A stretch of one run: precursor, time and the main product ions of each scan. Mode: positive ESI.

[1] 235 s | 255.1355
179.0792=20
179.0061=15
177.0978=16
163.0821=20
155.1154=25
154.0741=14
151.0806=29
150.0702=74
149.0674=999
123.0914=15
123.0508=13
121.0338=124
107.0938=15
106.0415=28
105.0392=693
95.0923=19
95.0549=56
81.0740=19
79.0592=13

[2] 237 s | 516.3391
513.3005=82
307.1647=140
306.1551=150
305.1500=733
303.1326=121
233.0913=149
211.1799=485
193.1696=274
177.1215=327
175.1571=227
151.1550=97
149.1387=100
149.0690=100
145.0567=91
137.1005=198
135.1230=336
133.0926=821
131.0782=118
127.0443=168
124.0885=258
119.0908=76
109.1079=181
103.0432=100
102.0727=261
89.0644=999
87.0482=94
80.0590=159
73.0336=127

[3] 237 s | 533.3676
513.3059=48
435.2486=35
347.1841=69
337.1188=75
325.2196=43
325.1393=35
323.1631=79
309.2037=44
305.1498=79
277.1127=77
233.0868=71
221.1489=141
188.1141=76
177.1216=436
175.1051=62
166.0976=139
159.1118=38
155.1049=89
146.1024=41
144.0863=222
134.0980=60
133.0927=999
131.0785=49
124.0890=89
107.0749=40
102.0749=64
89.0645=595
87.0506=52

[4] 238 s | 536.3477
534.3089=84
533.3089=130
339.1329=60
337.1171=100
325.2111=68
325.1791=61
323.1983=90
295.1150=79
285.0829=89
281.1454=78
277.1156=81
240.1253=61
221.1488=172
188.1123=89
181.0584=68
178.1283=86
177.1226=654
166.1000=178
151.0447=64
144.0809=185
135.0995=62
134.0956=94
133.0924=999
124.0876=160
105.0397=65
103.0443=61
89.0641=622
87.0482=105

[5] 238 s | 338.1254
338.1217=592
336.2049=680
335.1988=260
319.2064=225
297.0595=305
293.0850=332
285.0776=319
277.1094=375
276.0753=254
275.0704=999
259.0972=383
257.0577=361
239.0551=410
215.0344=892
212.0563=230
201.0343=260
197.0226=661
181.0628=230
179.0104=471
149.1020=324
149.0649=276
137.1050=236
135.0892=345
123.0887=345
121.1068=281
119.0929=324
105.0750=273
105.0395=618

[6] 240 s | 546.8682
545.2278=14
365.1469=14
363.1967=10
339.1272=29
338.1243=206
337.1216=999
335.1946=22
277.1114=11
267.1716=10
234.0937=26
233.0910=186
181.0574=17
177.1211=36
133.0929=107
124.0860=19
89.0635=59
87.0490=15

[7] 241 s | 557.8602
555.2157=72
371.1317=70
371.1077=71
349.1819=141
337.1176=77
335.1982=82
286.1174=80
277.1094=152
261.1213=108
259.0754=127
243.1044=67
233.0915=128
181.0575=96
177.1211=380
155.1075=98
151.0459=188
149.0669=223
146.1004=107
144.0835=99
133.0935=825
127.0811=73
124.0894=151
105.0396=67
102.0735=268
89.0647=999
87.0491=111
80.0598=154
73.0340=138

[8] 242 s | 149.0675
149.0673=140
134.0658=11
106.0452=45
105.0404=999
105.0122=12
103.0590=11
96.0592=29
95.0545=309
78.0460=12
77.0433=191

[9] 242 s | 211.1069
150.0694=34
149.0676=519
133.1084=12
111.0844=13
106.0423=54
105.0745=10
105.0394=999
95.0540=103
77.0431=51

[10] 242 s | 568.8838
567.3349=407
566.3252=53
385.2192=90
361.1778=76
337.1230=101
287.0762=68
261.1127=73
233.0908=57
207.1541=56
202.1184=60
188.1127=55
184.0820=164
183.1150=58
182.0620=63
181.0598=262
177.1212=305
155.1110=64
149.0635=56
146.1016=75
144.0842=146
137.0683=58
134.0976=72
133.0930=999
124.0850=61
102.0719=100
89.0644=434
87.0480=90
80.0566=63

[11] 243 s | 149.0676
149.0677=163
106.0439=60
105.0401=999
95.0545=263
95.0344=12
78.0463=15
77.0430=175

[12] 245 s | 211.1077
150.0718=29
149.0680=532
106.0413=58
105.0394=999
95.0545=148
91.0585=11
77.0430=67

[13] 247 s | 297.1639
297.1638=58
279.1510=104
237.1021=53
227.1181=147
226.1059=155
225.1030=999
213.1029=64
210.0783=67
179.0950=69
159.0884=51
145.1085=57
145.0721=68
144.1014=133
137.0669=128
135.0509=470
133.0718=347
131.0925=75
131.0562=65
129.0765=329
128.0690=59
121.0698=58
120.0635=296
119.0557=161
117.0755=56
108.0602=57
107.0552=580
105.0757=104
91.0593=204

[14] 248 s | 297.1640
237.0972=79
227.1176=106
226.1063=115
225.1035=876
215.0331=247
213.1012=79
211.0865=139
207.0893=86
199.0876=83
197.1058=78
197.0220=169
179.0951=74
145.1081=99
144.1012=151
137.0676=166
135.0501=420
133.0715=501
131.0918=95
129.0766=274
121.0695=136
120.0639=373
119.0572=178
116.0663=79
109.0700=148
107.0553=999
105.0763=159
95.0540=76
91.0599=209

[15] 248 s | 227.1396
163.1217=603
150.0729=122
149.0688=724
145.1083=545
145.0764=81
135.1249=630
135.0863=100
133.1069=135
131.0935=61
130.0848=87
125.0659=72
121.1061=84
121.0720=193
119.0920=85
117.0757=222
109.1076=62
109.0690=92
107.0916=258
107.0548=183
106.0439=79
105.0767=162
105.0399=999
95.0905=450
95.0529=167
93.0749=408
91.0589=229
81.0743=250
79.0585=112

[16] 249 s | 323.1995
323.1986=999
321.1888=96
305.1890=79
301.1086=31
299.0732=33
283.0993=33
249.1585=116
221.1255=36
217.0868=35
215.0356=65
197.0215=41
179.0101=35
173.1046=33
165.0503=31
163.1222=37
163.0369=37
149.1042=41
135.0899=34
133.0713=61
125.1038=61
123.0837=39
107.0893=49
105.0759=68
105.0368=40

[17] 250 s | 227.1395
163.1214=360
153.0776=45
152.0389=96
149.0677=768
145.1084=304
135.1241=310
130.0851=55
123.0892=69
121.1076=92
121.0724=136
119.0923=143
119.0560=48
117.0753=119
109.1092=53
107.0916=133
107.0548=201
106.0429=65
105.0743=203
105.0396=999
99.0503=57
95.0918=243
95.0544=264
93.0750=274
91.0597=151
83.0524=45
81.0735=123
79.0584=212
67.0598=61

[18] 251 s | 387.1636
337.1255=535
323.1056=287
322.0959=324
319.1131=299
309.1271=386
307.1054=401
305.0964=731
304.0863=283
294.1031=418
293.0940=285
278.1024=432
277.0997=552
276.0934=427
267.0720=246
264.0907=249
263.0842=244
249.1050=326
231.0963=341
219.0936=330
191.0792=328
167.0804=999
153.0994=439
151.0817=261
149.0697=278
147.0848=246
123.0493=316
107.0924=260
105.0393=425

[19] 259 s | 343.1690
293.2271=68
275.2149=98
211.1753=74
193.1679=75
189.1357=61
175.1589=51
175.1205=44
165.1375=114
164.0887=59
163.0831=982
155.1150=123
151.1195=61
149.1037=84
149.0667=54
147.1233=50
141.0976=56
139.0826=47
127.1167=99
125.1027=97
123.0862=218
121.1097=54
119.0900=44
109.0714=61
107.0918=91
106.0418=67
105.0387=999
99.0486=43
95.0892=48

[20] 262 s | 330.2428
295.2034=29
277.1892=12
210.1308=21
209.1269=170
197.0205=11
191.1166=31
181.1318=19
173.1025=11
163.1197=46
151.1193=14
150.0709=60
149.1030=22
149.0667=999
145.1093=14
135.1233=19
131.0910=20
127.1199=17
125.0651=73
121.0701=14
119.0921=14
109.1060=11
107.0917=17
106.0425=13
105.0758=14
105.0384=236
99.0869=11
97.0690=14
95.0900=20

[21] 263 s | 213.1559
153.0197=10
150.0699=66
149.0666=398
137.1016=17
135.1270=13
133.1060=11
106.0417=102
105.0392=999
96.0574=10
95.0534=181
81.0744=14
79.0585=12
77.0441=62

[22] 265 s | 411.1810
411.1798=711
409.2464=197
409.1905=82
408.2704=83
352.1624=87
351.1560=999
292.1298=78
291.1343=651
231.1082=193
211.1521=104
211.1081=102
205.1315=80
189.0984=78
157.0937=73
150.1089=96
149.1032=525
149.0681=117
145.1088=71
143.1112=85
139.0821=88
131.0911=389
125.1008=190
107.0885=90
105.0768=86
105.0393=162
97.1054=94
95.0558=125
91.0588=70

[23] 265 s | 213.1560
150.0710=60
149.0668=405
135.1234=16
107.0910=23
106.0424=130
105.0743=33
105.0388=999
99.0493=13
95.0901=12
95.0535=125
91.0592=20
79.0573=14
77.0428=80

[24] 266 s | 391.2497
389.2065=218
374.2406=95
373.2368=712
356.2320=92
355.2272=368
245.1489=708
231.1325=553
227.1374=546
217.1531=526
215.0301=146
213.1216=630
203.1361=368
189.1197=492
175.1037=400
171.1086=460
157.0927=628
153.0986=176
149.1034=136
149.0281=157
139.0823=233
135.0840=163
129.0971=135
125.1023=999
111.0842=546
107.0913=199
97.1063=485
93.0745=164
83.0904=553

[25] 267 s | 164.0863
106.0433=75
105.0396=999
96.0566=18
95.0536=274
77.0430=194

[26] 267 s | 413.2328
413.2325=999
411.2212=324
411.1790=128
399.1283=114
351.1568=166
313.1114=72
296.1112=334
295.0979=109
285.0842=92
258.1124=261
216.0338=98
215.0312=456
209.1276=119
209.0785=81
197.0214=146
181.0636=96
179.0059=69
165.0978=72
161.1019=69
149.1033=206
149.0667=219
137.0665=93
135.0876=90
131.0893=125
125.1014=92
105.0396=266
93.0747=69
81.0758=77

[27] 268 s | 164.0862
106.0437=75
105.0400=999
96.0582=21
95.0535=319
79.0579=10
77.0428=187

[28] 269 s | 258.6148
215.0333=216
207.1471=45
197.0192=84
179.0064=72
164.0850=78
163.0826=648
119.0911=42
106.0412=75
105.0385=999
95.0539=59
77.0429=46

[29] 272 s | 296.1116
277.2417=55
252.1239=108
233.0493=46
225.0986=65
215.0323=580
209.1259=55
197.0206=323
179.0099=213
163.0830=380
160.9982=70
150.0704=50
149.1020=47
149.0667=195
147.0458=55
143.0884=67
135.0875=56
135.0520=106
133.1076=47
133.0719=53
123.0492=96
119.0888=48
109.0680=87
107.0891=65
107.0558=85
105.0684=47
105.0384=999
95.0528=56
91.0591=124

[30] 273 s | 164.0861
106.0428=81
105.0397=999
96.0572=21
95.0538=320
78.0465=15
77.0428=209

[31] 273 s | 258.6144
237.0532=11
233.0427=34
229.0488=25
216.0356=48
215.0319=587
211.0364=45
209.0799=22
198.0244=26
197.0211=387
193.0258=23
191.0672=21
183.0407=12
180.0129=22
179.0095=193
175.0151=12
164.0856=47
163.0828=340
160.9981=86
151.0337=18
149.0184=13
133.0236=24
131.0077=24
115.0122=16
112.9966=17
106.0419=99
105.0385=999
95.0536=47
77.0430=42

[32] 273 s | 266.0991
253.0280=227
235.0173=61
231.0034=49
227.0410=29
215.0307=47
212.9937=149
210.9977=31
209.0354=317
200.9931=77
191.0237=117
187.0137=43
182.9829=48
179.0104=29
170.0065=46
169.0023=361
164.9965=31
163.0817=117
151.9917=44
150.9912=494
148.9954=100
146.9815=68
132.9801=40
130.9845=132
126.9888=35
106.0410=55
105.0384=999
95.0535=67
77.0420=44

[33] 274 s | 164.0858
106.0428=71
105.0398=999
96.0573=24
95.0535=327
77.0426=205

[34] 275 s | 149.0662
149.0672=139
106.0432=62
105.0394=999
96.0563=22
95.0530=247
77.0421=129

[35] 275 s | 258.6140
233.0432=22
229.0484=20
216.0346=38
215.0317=438
214.9930=16
211.0356=25
209.0800=19
198.0247=22
197.0202=311
193.0246=19
191.0678=18
181.0245=12
180.0135=24
179.0086=171
164.0859=49
163.0828=330
162.0011=11
160.9984=67
151.0362=28
149.0172=13
133.0235=22
131.0076=14
115.0120=16
107.0441=13
106.0425=83
105.0383=999
95.0539=58
77.0426=17

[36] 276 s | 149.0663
149.0650=181
106.0420=110
105.0405=999
95.0537=242
91.0553=27
77.0418=204

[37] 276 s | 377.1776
319.0613=42
314.1148=44
313.1096=259
296.1016=52
295.0977=394
289.1449=25
277.0877=101
259.1147=49
258.1126=999
255.0642=61
237.0532=27
233.0425=44
216.0344=60
215.0319=679
209.0783=142
206.0969=84
198.0235=33
197.0917=224
197.0211=397
191.0667=93
179.0100=257
177.0737=38
173.0564=41
166.0648=36
160.9987=98
157.0583=45
145.0768=48
105.0384=257

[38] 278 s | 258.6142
233.0431=64
219.0247=20
217.0352=19
216.0358=85
215.0320=999
209.0790=29
207.0627=21
198.0243=57
197.0204=683
191.0681=51
189.0519=26
180.0134=25
179.0094=363
173.0562=34
164.0859=49
163.0829=355
160.9980=166
151.0338=15
149.0192=21
133.0226=29
131.0072=25
123.0494=22
115.0105=21
112.9976=27
106.0418=72
105.0384=923
95.0546=39
77.0428=25

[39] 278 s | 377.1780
319.0627=26
314.1115=35
313.1095=287
296.1018=71
295.0981=518
277.0869=102
259.1163=42
258.1128=999
255.0645=51
233.0439=46
216.0355=58
215.0321=673
209.0769=100
207.0639=31
206.0969=124
198.0245=38
197.0919=234
197.0211=426
191.0675=97
189.0516=27
179.0096=231
173.0566=38
166.0644=25
163.0831=30
160.9986=102
154.0826=36
145.0773=85
105.0385=248

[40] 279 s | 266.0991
254.0259=55
253.0271=304
231.0055=155
230.0008=52
212.9933=380
209.0335=275
207.0410=70
200.9912=40
194.9807=66
191.0226=70
187.0147=63
182.9804=40
169.0019=517
167.0040=41
164.9943=50
164.9693=45
163.0809=83
160.9850=50
151.9956=119
150.9910=999
148.9955=170
134.9950=62
132.9794=94
130.9857=72
126.9896=62
106.0428=60
105.0383=571
95.0528=64

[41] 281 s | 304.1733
295.0981=101
287.1284=588
271.1297=114
270.1215=65
269.1166=476
257.1194=72
253.1225=113
251.1040=115
248.0991=84
247.0963=292
233.0442=75
231.0966=202
229.0850=267
217.0843=106
216.0333=82
215.0317=999
213.0886=122
209.0769=158
207.0641=72
197.0203=545
191.0673=193
179.0093=378
160.9976=145
157.0590=63
149.0663=72
105.0386=352
83.0898=68
81.0735=83

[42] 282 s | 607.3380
607.3397=109
605.3737=33
605.3032=28
410.2405=23
389.2249=28
388.2225=254
387.2202=999
371.2028=23
370.2126=108
369.2083=438
367.2244=26
367.1877=22
367.1541=36
366.1553=170
365.1492=144
351.1992=109
337.1226=22
333.1889=27
295.2390=41
295.1450=21
287.1280=92
277.2241=93
269.1161=64
262.1214=43
261.1187=81
259.1298=29
247.0950=40
151.1161=25

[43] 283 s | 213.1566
150.0704=44
149.0654=460
148.9927=15
135.1218=17
133.1082=18
131.0896=15
123.1238=16
121.1069=17
107.0900=62
106.0411=119
105.0734=33
105.0379=999
95.0909=26
95.0532=150
93.0750=34
81.0747=44
79.0563=37
77.0425=74

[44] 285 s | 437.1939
437.1926=140
435.2880=855
435.2526=407
435.1779=999
435.0867=32
434.2754=56
418.2746=33
417.2804=120
377.1688=105
319.1236=30
317.1499=35
293.1424=37
276.1788=29
215.0322=46
191.0819=32
179.1107=26
175.1152=26
163.1200=26
163.0871=37
149.0973=31
149.0648=29
147.0495=51
125.1017=35
117.0715=30
111.0850=34
109.0681=35
107.0899=48
105.0358=55

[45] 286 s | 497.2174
497.2170=180
495.3203=10
495.2659=12
438.1974=41
437.1942=156
378.1748=26
377.1696=92
318.1519=10
317.1464=40
263.1269=11
262.1229=101
261.1191=999
260.1067=17
259.1039=129
257.1252=25
235.1419=17
226.0758=13
197.1036=13
175.1183=70
157.1074=19
151.1190=11
133.1041=20
131.0911=23
117.0733=53
109.0690=13
107.0892=15
95.0534=27

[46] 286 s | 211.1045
193.0830=41
169.0827=41
151.0471=13
150.0701=40
149.0651=478
149.0208=29
107.0908=18
106.0409=57
105.0747=12
105.0380=999
95.0526=131
77.0426=60

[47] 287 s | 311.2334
309.2136=79
309.1862=34
295.1424=110
293.2289=32
241.0917=46
225.0628=46
215.0282=51
163.1201=34
150.0700=39
149.1025=48
149.0652=999
147.1229=48
147.0849=36
145.1058=36
143.0762=114
135.0870=39
131.0904=32
123.0850=55
121.1050=47
121.0723=33
119.0900=45
109.1061=43
107.0892=54
105.0375=438
99.0474=88
93.0721=44
91.0579=43
81.0741=33

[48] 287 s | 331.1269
331.1249=205
215.0325=12
209.0317=12
197.0184=13
175.1168=10
151.0763=14
150.9887=11
150.0688=91
149.1038=15
149.0652=999
147.1221=15
141.0961=13
133.1057=20
123.0852=26
121.1040=10
121.0698=12
119.0890=22
109.1054=17
109.0679=11
107.0898=15
106.0432=14
105.0376=280
97.0678=13
95.0890=25
93.0724=16
91.0569=15
77.0410=10
67.0577=13

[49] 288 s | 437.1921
437.1907=124
435.2851=67
435.2529=63
435.1782=999
378.1702=45
377.1705=221
347.1255=14
318.1488=22
317.1469=78
295.1645=10
246.1524=14
236.1432=36
235.1413=315
176.1237=19
175.1181=171
157.1064=28
147.1223=19
147.0867=21
142.0819=21
133.1065=39
131.0909=23
125.1011=11
121.0688=11
117.0737=14
105.0750=17

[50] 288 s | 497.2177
497.2154=240
495.2708=16
495.2339=20
438.1994=56
437.1935=233
378.1725=38
377.1704=158
318.1493=20
317.1475=82
303.0422=13
285.0768=20
267.0634=19
262.1222=125
261.1184=949
260.1060=141
259.1034=999
257.1229=43
235.1394=29
176.1217=14
175.1175=104
163.0814=15
157.1080=33
133.1059=40
131.0904=32
117.0738=89
105.0743=16
95.0519=23
91.0583=17

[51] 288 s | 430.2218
427.2758=54
415.2472=162
397.2397=119
246.1526=64
245.1463=932
239.1377=59
236.1466=51
235.1406=676
227.1359=999
189.1185=506
175.1180=407
171.1074=272
163.0782=54
153.0965=150
150.0686=50
149.0650=552
143.1113=60
135.0846=77
133.1053=110
131.0898=95
125.1004=468
119.0896=54
117.0721=57
113.0644=50
107.0894=122
105.0381=118
97.1046=207
83.0898=80

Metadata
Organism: Homo sapiens
MS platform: maXis
Preparation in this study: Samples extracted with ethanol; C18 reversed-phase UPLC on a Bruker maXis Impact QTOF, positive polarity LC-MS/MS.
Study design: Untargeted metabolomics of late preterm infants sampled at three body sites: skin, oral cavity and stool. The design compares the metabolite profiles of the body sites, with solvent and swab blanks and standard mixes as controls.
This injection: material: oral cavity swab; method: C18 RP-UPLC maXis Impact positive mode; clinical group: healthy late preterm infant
